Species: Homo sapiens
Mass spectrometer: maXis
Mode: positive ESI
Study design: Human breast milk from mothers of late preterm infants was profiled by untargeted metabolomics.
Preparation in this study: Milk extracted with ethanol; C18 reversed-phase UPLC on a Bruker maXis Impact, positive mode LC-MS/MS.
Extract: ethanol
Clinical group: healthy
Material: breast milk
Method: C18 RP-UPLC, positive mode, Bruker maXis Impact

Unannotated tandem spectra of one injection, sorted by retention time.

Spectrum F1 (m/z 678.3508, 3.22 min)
678.3516	164
661.3200	43
463.2412	70
462.2369	258
434.2418	77
417.2147	102
349.1518	100
348.1936	65
331.1627	177
330.1837	211
314.1368	88
313.1515	52
297.1092	147
262.1193	173
255.0988	43
253.1207	48
235.1062	74
234.1235	59
218.1214	89
217.1189	999
212.1041	64
207.1138	59
201.1242	178
199.1061	44
183.1140	86
173.1287	67
120.0806	387
86.0974	39

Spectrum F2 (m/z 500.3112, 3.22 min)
300.1922	72
254.1521	63
230.1585	150
229.1560	999
201.1244	50
183.1129	167
173.1291	41
169.0983	52
141.1024	45
86.0966	62
70.0660	45

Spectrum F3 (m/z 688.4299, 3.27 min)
688.4305	999
573.4063	30
542.3248	27
461.3187	24
460.3180	95
430.2430	22
429.2377	136
412.2311	59
411.2267	212
401.2446	35
383.2316	30
373.2837	64
317.1539	50
316.1531	332
314.2065	27
299.1422	46
298.1420	282
261.2029	24
260.1981	202
242.1906	27
230.1232	24
229.1191	210
202.1273	29
201.1241	269
173.1291	32
147.1138	82
129.1026	40
86.0972	36

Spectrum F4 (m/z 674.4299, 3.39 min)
674.4305	786
546.3334	49
509.3491	84
481.3538	78
435.2543	37
434.2517	267
433.2486	999
410.2797	33
336.1958	41
269.1707	101
268.1674	629
266.1597	45
265.1564	262
242.1885	35
240.1722	59
197.1666	30
171.1136	67
170.1008	59
169.0981	621
166.0871	39
141.1028	131
129.1027	140

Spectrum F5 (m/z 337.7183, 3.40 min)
313.2626	39
285.2312	42
268.1670	61
242.1876	44
224.1773	60
214.1928	79
197.1662	149
183.1502	38
181.1349	52
170.1016	32
169.0983	354
166.0871	214
155.1191	39
152.1439	38
141.1029	330
131.0499	33
129.1028	432
121.0844	91
120.0812	999
103.0550	53
84.0815	193
72.0818	63
70.0662	59

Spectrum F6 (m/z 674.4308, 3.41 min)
674.4300	659
546.3335	46
509.3486	79
481.3524	81
435.2542	39
434.2516	256
433.2482	999
410.2787	31
336.1947	56
269.1713	112
268.1673	643
266.1605	50
265.1565	304
242.1877	34
240.1713	51
171.1126	76
170.1006	61
169.0980	687
166.0879	47
143.1187	33
141.1027	147
129.1025	177
84.0819	42

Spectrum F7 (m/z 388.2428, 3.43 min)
369.2537	43
344.2403	53
343.2369	300
325.2255	120
325.1902	180
282.1841	62
270.1834	142
268.1680	103
256.1671	55
254.1521	78
239.1407	47
230.1514	339
228.1359	51
224.1769	50
212.1418	74
211.1456	85
183.1505	61
169.0981	366
166.0872	352
149.0607	42
141.1029	229
130.1058	46
129.1029	607
121.0845	88
120.0813	999
84.0817	107
72.0818	85
70.0660	53

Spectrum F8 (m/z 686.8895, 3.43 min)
615.3670	123
572.8359	282
572.3344	362
519.2732	122
470.2782	127
456.7811	87
456.2830	162
448.2352	194
415.2582	112
414.2392	105
413.7355	263
405.2279	87
379.1748	104
365.7101	171
365.2090	449
334.1893	115
282.1831	349
252.1109	176
231.1185	114
230.1148	999
212.1029	95
211.1460	361
205.1195	148
202.1196	181
195.0772	280
183.1505	441
119.0816	600
110.0713	121

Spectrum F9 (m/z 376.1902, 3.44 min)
184.1170	39
183.1137	350
166.0870	294
155.1187	39
149.0610	40
138.0916	51
131.0503	33
129.1031	115
121.0850	89
120.0814	999
103.0552	37
84.0452	47
72.0815	40

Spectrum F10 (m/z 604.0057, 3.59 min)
599.3431	293
597.2578	109
571.3527	92
486.2630	131
400.1547	124
399.1546	613
358.1636	107
357.2169	116
284.1277	78
259.0956	95
247.1140	143
245.1867	291
242.1900	107
229.1202	137
228.1716	122
227.1048	181
215.1412	94
201.1236	191
200.1758	87
199.1088	215
183.1485	213
171.1151	98
132.1024	565
129.1031	967
102.0564	254
86.0971	999
84.0816	245
70.0659	85

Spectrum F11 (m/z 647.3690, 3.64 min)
516.2722	128
499.2646	72
498.2613	253
488.2773	98
470.2664	96
404.1897	122
403.1867	606
386.1792	211
385.1759	999
384.2175	58
367.1650	93
332.2213	112
317.1567	80
316.1536	512
298.1425	150
296.1995	65
288.1580	109
271.1317	77
270.1473	60
245.1881	161
203.0678	436
202.1280	64
201.1251	615
183.1142	118
175.0728	150
173.1297	520
157.0621	73
86.0972	384

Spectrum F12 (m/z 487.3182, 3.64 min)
356.2206	54
246.1915	45
245.1879	290
244.1391	115
243.1358	801
216.1435	125
215.1407	999
197.1301	92
132.1025	81
102.0556	77
86.0972	456

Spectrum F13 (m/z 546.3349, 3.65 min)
546.3351	251
434.2525	92
433.2498	357
382.2564	45
381.2531	140
354.2618	30
353.2579	140
283.1876	73
282.1839	428
269.1712	76
268.1682	491
266.1599	34
265.1570	224
240.1729	83
212.1489	49
211.1456	358
183.1504	156
171.1131	97
170.1012	90
169.0984	999
166.0877	80
143.1184	93
141.1030	283
86.0972	65
70.0668	47

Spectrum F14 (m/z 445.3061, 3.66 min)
332.2216	45
296.2000	85
246.1911	31
245.1882	227
202.1279	43
201.1250	438
183.1143	164
174.1326	99
173.1299	999
155.1195	36
132.1024	72
87.1005	34
86.0972	456

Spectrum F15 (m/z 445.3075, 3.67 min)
332.2220	39
296.2008	68
245.1878	207
202.1270	40
201.1247	375
183.1141	159
174.1332	113
173.1296	999
155.1185	40
132.1026	71
87.1004	35
86.0973	588

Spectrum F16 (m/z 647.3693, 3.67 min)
516.2729	174
499.2651	85
498.2619	248
488.2766	124
470.2615	78
404.1893	144
403.1871	589
386.1798	205
385.1764	999
384.2191	73
367.1652	88
332.2201	131
317.1558	71
316.1534	519
298.1407	169
296.2008	70
288.1575	106
271.1307	103
270.1469	73
245.1877	174
203.0677	431
202.1272	75
201.1249	675
183.1135	131
175.0737	140
173.1296	548
157.0625	72
86.0970	427

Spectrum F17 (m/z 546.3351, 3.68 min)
360.1981	70
249.1104	51
248.1165	128
247.1132	999
211.1467	33
185.1305	238
169.0985	38
157.1348	147
86.0970	105
70.0665	58

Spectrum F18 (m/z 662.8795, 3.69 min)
662.8774	122
641.2822	145
622.0352	275
512.2742	156
417.2003	346
416.1934	184
415.1875	511
400.1961	139
399.1914	588
399.1564	389
387.1903	211
355.1986	179
330.1691	300
287.1441	157
286.1410	533
258.1472	188
245.1876	557
243.1368	420
242.1886	170
217.0839	686
215.1395	299
201.1238	506
189.0891	155
173.1296	379
132.1022	253
129.1032	573
102.0559	182
86.0974	999

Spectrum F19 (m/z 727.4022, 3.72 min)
727.4001	177
662.3537	188
661.8530	215
641.2860	323
606.3130	149
605.8126	397
605.3116	588
597.2591	283
569.3367	353
551.3258	365
540.7883	160
512.2417	158
484.2453	297
468.2878	137
399.1557	673
371.2325	136
246.1907	136
245.1879	924
243.1361	443
227.1047	160
215.1413	681
199.1100	163
197.1303	157
159.0931	194
132.1026	272
129.1030	871
102.0559	276
86.0974	999

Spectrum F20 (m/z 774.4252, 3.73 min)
774.4255	999
662.3425	21
661.3401	58
643.3271	7
626.3015	8
615.3322	8
515.2861	5
514.2835	17
497.2578	10
416.1987	9
400.2243	21
358.1809	7
288.1551	8
287.1531	52
269.1277	6
262.1581	7
243.1367	9
120.0818	29
115.0868	5

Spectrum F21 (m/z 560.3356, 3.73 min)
411.2291	93
383.2338	33
332.2215	54
317.1569	42
316.1539	265
299.1461	64
298.1430	414
245.1886	103
230.1235	40
229.1205	339
202.1285	105
201.1254	999
183.1145	33
174.1332	41
173.1300	410
156.1035	34
86.0974	72

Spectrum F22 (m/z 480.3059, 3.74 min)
350.1555	90
323.1619	81
322.1593	416
318.1855	104
302.1606	72
301.1581	463
277.1366	73
192.0861	80
191.0830	877
187.0881	105
170.0631	73
163.0881	82
160.0961	90
159.0930	999
158.0855	39
144.0816	125
137.0793	49
136.0768	615
132.0815	175
130.0656	116
120.0812	36
86.0969	30
85.0399	39

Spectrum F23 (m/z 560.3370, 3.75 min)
411.2290	72
332.2220	40
317.1570	36
316.1540	223
299.1460	58
298.1430	370
245.1886	93
230.1236	40
229.1205	325
202.1285	109
201.1254	999
183.1148	37
174.1329	41
173.1301	410
156.1033	38
86.0974	86

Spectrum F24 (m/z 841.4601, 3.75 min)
841.4594	999
839.3915	171
797.4514	303
776.9136	197
776.4119	398
775.9109	438
720.3707	380
719.8695	775
719.3680	957
655.3472	234
654.8457	327
641.2873	206
640.8486	186
599.3441	176
599.3076	221
598.8044	455
598.3032	717
471.2510	345
399.1561	216
359.1685	144
358.1652	768
245.1884	773
243.1365	290
229.1206	718
215.1410	217
201.1254	406
129.1031	214
86.0974	461

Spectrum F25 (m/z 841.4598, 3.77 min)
841.4596	988
839.3911	216
797.4519	351
776.9140	195
776.4127	381
775.9105	414
720.3709	375
719.8696	792
719.3683	971
655.3477	255
654.8463	338
641.2864	279
640.8488	220
599.3433	202
599.3094	236
598.8049	533
598.3028	819
471.2512	445
399.1562	295
359.1679	190
358.1652	999
245.1886	903
243.1364	352
229.1204	954
215.1412	288
201.1253	562
129.1029	317
86.0973	669

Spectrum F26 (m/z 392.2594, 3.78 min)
279.1729	167
227.1773	91
200.1858	81
199.1824	668
166.0881	218
120.0817	272
87.1008	62
86.0975	999

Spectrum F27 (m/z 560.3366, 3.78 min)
411.2302	73
399.1558	73
383.2332	31
358.1651	74
332.2211	46
317.1545	31
316.1540	206
299.1451	57
298.1427	363
245.1889	105
230.1238	39
229.1201	365
202.1279	109
201.1255	999
183.1142	35
174.1341	47
173.1301	364
155.1194	32
132.1029	93
129.1026	59
102.0561	40
86.0973	189

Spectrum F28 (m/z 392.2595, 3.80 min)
355.2787	37
313.2633	62
279.1703	95
268.1660	215
242.1899	109
240.1335	31
233.1688	43
227.1773	34
224.1795	36
214.1911	37
211.1445	51
199.1828	210
197.1662	97
183.1515	52
181.1356	39
169.0992	520
166.0887	263
142.1097	35
141.1031	211
132.1011	69
129.1028	274
121.0830	83
120.0818	999
104.0586	32
103.0569	34
87.0991	32
86.0974	584
84.0823	111

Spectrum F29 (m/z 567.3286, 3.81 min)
525.2696	106
441.2960	114
440.2899	315
436.7700	168
433.2517	105
422.2832	108
353.2245	72
340.2346	88
327.2085	397
268.1683	233
265.1583	165
262.1202	221
245.0930	138
234.1241	139
230.1530	123
228.0720	76
217.0989	469
201.1247	78
199.1116	91
175.0876	135
171.1143	97
169.0983	268
166.0874	352
141.1033	96
129.1034	411
121.0848	104
120.0821	999
86.0974	67

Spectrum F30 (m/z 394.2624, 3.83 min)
355.2771	209
337.2637	71
325.1908	162
282.1872	81
279.2047	66
270.1822	197
268.1683	107
254.1524	78
251.1783	87
242.1890	258
240.1696	56
228.1374	49
225.1671	47
224.1768	72
211.1455	93
197.1679	69
169.0979	390
166.0879	311
155.1200	59
143.1202	53
141.1040	180
130.1068	94
129.1032	792
121.0840	55
120.0820	999
86.0976	149
84.0817	132
72.0823	109

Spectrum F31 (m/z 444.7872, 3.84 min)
424.2628	53
347.2027	37
343.2388	82
325.2250	64
292.1675	40
282.1832	57
279.1726	72
270.1843	92
268.1682	120
256.1688	38
240.1753	41
230.1512	116
211.1465	50
201.1282	56
183.1478	42
183.1142	43
173.1308	66
169.0986	368
166.0877	33
141.1042	107
129.1032	291
121.0847	63
120.0817	999
103.0565	46
86.0961	129
84.0817	57
72.0816	40
70.0673	33

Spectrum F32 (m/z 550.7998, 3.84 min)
496.2609	35
484.2919	38
399.2071	110
366.2267	62
365.2228	244
360.1964	52
338.2301	107
337.2268	394
263.1412	125
252.1380	143
245.1304	173
240.1743	79
235.1471	208
231.1181	117
230.1153	999
218.1387	52
217.1343	155
214.0904	36
213.0893	143
201.1261	35
183.1510	219
156.0845	44
155.0827	210
136.0765	324
133.0623	61
129.1026	49
120.0823	60
70.0664	124

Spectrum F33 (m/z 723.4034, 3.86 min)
543.3248	54
542.3252	181
514.3275	61
430.2422	98
429.2380	417
413.2372	38
412.2332	177
411.2297	667
401.2459	71
383.2316	120
342.2115	41
324.1938	55
317.1581	128
316.1550	803
314.2093	103
299.1465	185
298.1432	999
295.1671	185
269.1882	37
230.1247	69
229.1203	536
227.1767	96
202.1279	76
201.1253	824
199.1842	84
173.1297	113
129.1028	38
86.0965	126

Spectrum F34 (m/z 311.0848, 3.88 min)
311.0841	151
245.1063	130
230.0817	65
218.0236	97
173.0604	78
157.0806	55
156.0782	999
156.0126	439
155.0708	94
154.0625	139
141.0544	38
127.0501	40
108.0454	379
92.0504	218

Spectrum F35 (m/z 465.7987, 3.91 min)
462.2951	251
461.2925	887
433.2993	142
421.2878	160
348.2088	124
324.2345	124
308.1994	182
260.1639	278
252.1576	151
251.1528	881
224.1615	145
223.1571	999
212.1480	173
211.1460	713
201.1260	147
185.1324	100
184.1551	105
183.1505	591
178.1355	344
157.1387	155
147.0784	798
130.0506	757
129.1028	101
120.0815	306
110.0726	784
86.0984	354
84.0458	103
70.0665	206

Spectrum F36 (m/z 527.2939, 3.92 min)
509.2874	70
397.1995	52
396.1973	254
362.2135	47
277.1251	115
268.1393	85
267.1363	566
262.1625	56
261.1637	250
249.1273	250
234.1672	134
233.1682	784
231.1115	57
222.1348	52
221.1309	210
203.1222	49
201.1253	50
186.0932	42
185.1273	92
176.1089	63
167.0921	61
166.0878	430
157.1342	39
129.1035	87
121.0872	141
120.0815	999
86.0977	298
74.0605	69

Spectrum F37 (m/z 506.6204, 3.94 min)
500.2688	128
445.1998	111
420.2663	106
405.2565	112
332.1126	320
314.1037	275
292.1692	296
279.1739	221
257.1992	212
251.1060	154
249.1611	110
229.1213	326
217.0852	296
201.1256	267
199.0737	366
197.1687	162
189.0898	330
185.1660	380
183.1134	117
166.0878	457
152.1454	155
144.0665	303
136.0774	975
129.1034	999
120.0816	628
86.0976	787
84.0819	294
72.0826	299

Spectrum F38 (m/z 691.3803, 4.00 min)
543.3300	43
542.3254	131
514.3259	48
445.2512	54
430.2428	96
429.2425	316
412.2381	150
411.2305	519
401.2442	42
383.2342	90
342.2088	58
317.1584	110
316.1538	565
314.2131	100
299.1487	107
298.1443	999
264.1468	45
263.1434	174
230.1231	81
229.1214	570
227.1765	100
202.1302	71
201.1261	787
199.1840	64
173.1320	85
129.1039	93
120.0826	48
86.0973	97

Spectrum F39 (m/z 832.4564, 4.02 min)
832.4562	659
821.3821	210
797.4531	300
793.3860	137
767.9078	157
767.4082	300
766.9084	323
711.3682	268
710.8661	546
710.3646	685
696.8687	293
696.3667	372
623.2773	281
599.3488	199
595.2806	255
471.2522	408
397.1774	151
369.1817	161
359.1700	187
358.1659	991
246.1923	135
245.1891	912
242.1889	149
240.1380	181
229.1211	999
201.1257	614
129.1033	279
86.0975	457

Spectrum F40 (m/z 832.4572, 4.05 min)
832.4571	446
821.3813	170
797.4506	225
767.4122	213
766.9093	190
711.3713	167
710.8683	350
710.3652	455
696.8679	142
696.3698	299
623.2812	267
599.3479	164
595.2829	229
471.2511	320
443.2598	135
397.1764	180
369.1812	151
359.1700	188
358.1659	913
259.0966	117
245.1885	746
242.1889	153
240.1360	143
230.1237	119
229.1214	999
201.1253	547
129.1039	322
86.0977	468

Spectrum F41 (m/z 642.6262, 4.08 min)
471.3335	148
433.2497	230
399.1568	203
358.1659	192
268.1688	159
265.1577	141
259.0952	292
242.1881	216
230.1532	101
230.1216	107
229.1223	420
227.1041	85
215.1413	160
202.1269	82
201.1261	589
199.1108	183
171.1144	155
169.0986	378
166.0881	266
141.1045	166
130.1057	88
129.1035	999
120.0811	210
102.0557	125
86.0978	238
84.0826	85
72.0822	160
70.0679	92

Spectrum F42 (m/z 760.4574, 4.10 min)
760.4555	86
630.3609	85
629.3607	212
517.2795	95
516.2751	396
514.2935	92
499.2666	151
498.2642	520
488.2818	148
470.2690	157
404.1902	93
403.1884	491
386.1802	179
385.2500	83
385.1781	999
316.1541	363
314.2120	144
298.1422	104
296.2008	84
288.1600	84
286.1801	205
245.1909	151
227.1774	82
203.0684	188
201.1259	269
173.1318	81
173.0943	109
86.0974	252

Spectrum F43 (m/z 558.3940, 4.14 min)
427.2845	93
400.3051	90
399.3031	128
314.2135	714
297.2079	236
296.2015	969
280.1795	146
279.1735	350
278.1620	137
277.1566	559
251.1727	102
250.1680	175
249.1629	999
245.1898	544
227.1782	353
213.1614	107
201.1250	948
200.1867	122
199.1820	430
183.1157	374
173.1310	451
166.0886	211
159.0919	91
137.0793	128
136.0769	991
129.1027	142
120.0818	114
86.0974	905

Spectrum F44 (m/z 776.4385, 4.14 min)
725.4343	184
708.4161	50
707.4219	80
626.3564	79
609.3547	58
608.3451	60
584.3366	97
583.3317	305
472.2948	58
455.2715	135
430.2379	49
395.2731	74
373.1752	48
355.1635	78
342.1868	72
331.1675	140
298.1769	50
297.2035	54
296.2020	107
247.1177	83
246.1194	98
245.1161	999
242.1498	49
230.1169	181
201.1262	46
197.1319	64
169.1355	50
159.0934	54

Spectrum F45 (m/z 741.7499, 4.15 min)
719.3708	85
668.4474	118
598.8071	95
598.3057	73
559.3367	83
555.3623	76
539.4021	157
471.2532	95
443.2536	69
426.3151	77
399.1597	169
359.1747	81
358.1646	250
341.2226	135
313.2285	102
259.0980	80
248.1186	106
247.1144	999
243.1342	95
242.1904	226
229.1579	57
229.1209	439
215.1424	71
201.1257	310
199.1069	59
129.1044	381
86.0973	222
84.0826	105

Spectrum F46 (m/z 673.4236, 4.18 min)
543.3282	53
542.3266	248
524.3177	62
514.3351	65
445.3109	49
430.2449	126
429.2411	456
412.2324	148
411.2310	735
401.2456	77
383.2338	140
324.1963	58
317.1581	129
316.1547	815
315.2170	47
314.2105	122
299.1463	158
298.1442	999
296.2045	48
245.1874	200
230.1236	57
229.1219	666
227.1776	105
202.1285	94
201.1257	978
199.1834	87
173.1311	153
86.0975	130

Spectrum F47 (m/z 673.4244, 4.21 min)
543.3312	43
542.3274	144
430.2444	83
429.2420	379
412.2326	102
411.2305	520
401.2468	70
383.2335	123
358.2734	36
342.2102	51
324.1956	36
317.1568	97
316.1546	739
314.2133	89
299.1468	158
298.1442	922
288.1581	43
280.1332	42
269.1903	39
245.1898	177
230.1245	77
229.1209	599
227.1784	86
202.1300	131
201.1255	999
199.1821	90
173.1306	119
86.0978	150

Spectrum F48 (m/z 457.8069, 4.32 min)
373.2824	42
298.1414	51
296.1991	50
270.1872	44
242.1897	130
229.1216	76
202.1283	156
201.1255	999
197.1685	75
184.1104	41
183.1133	44
173.1301	319
166.0890	54
157.1060	38
156.1026	221
141.1034	52
129.1030	581
86.0970	229
84.0817	79

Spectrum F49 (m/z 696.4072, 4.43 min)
639.3671	95
638.3619	156
620.3541	82
584.3338	168
583.3362	469
537.3113	100
486.2838	85
472.3005	112
456.2763	84
455.2749	206
427.2780	124
409.2496	96
358.2181	101
355.1677	138
343.1886	79
342.1873	238
314.1953	76
246.1219	147
245.1177	999
228.1379	115
217.1374	74
201.1471	123
200.1430	628
197.1301	74
195.1156	102
155.1210	121
120.0841	112
86.0989	80

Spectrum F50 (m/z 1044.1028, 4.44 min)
1033.6305	53
1032.6244	85
926.5175	41
865.4958	55
829.4528	63
828.4467	251
827.4467	501
638.3621	73
584.3386	133
583.3339	380
555.3433	40
537.3135	34
486.2749	44
472.3011	66
455.2731	105
373.1784	69
356.1516	39
355.1678	87
342.1870	85
308.2000	36
246.1202	126
245.1172	999

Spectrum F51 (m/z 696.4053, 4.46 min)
639.3667	72
638.3608	172
620.3545	70
584.3438	104
583.3307	330
555.3386	126
537.3163	119
486.2769	58
472.2990	104
456.2772	77
455.2739	165
427.2727	86
409.2556	90
368.2077	66
358.2200	63
342.1859	207
325.1895	76
308.1993	68
246.1243	105
245.1169	999
228.1369	125
217.1383	58
200.1421	390
197.1319	115
155.1198	76
126.0579	60
120.0811	99
70.0678	77
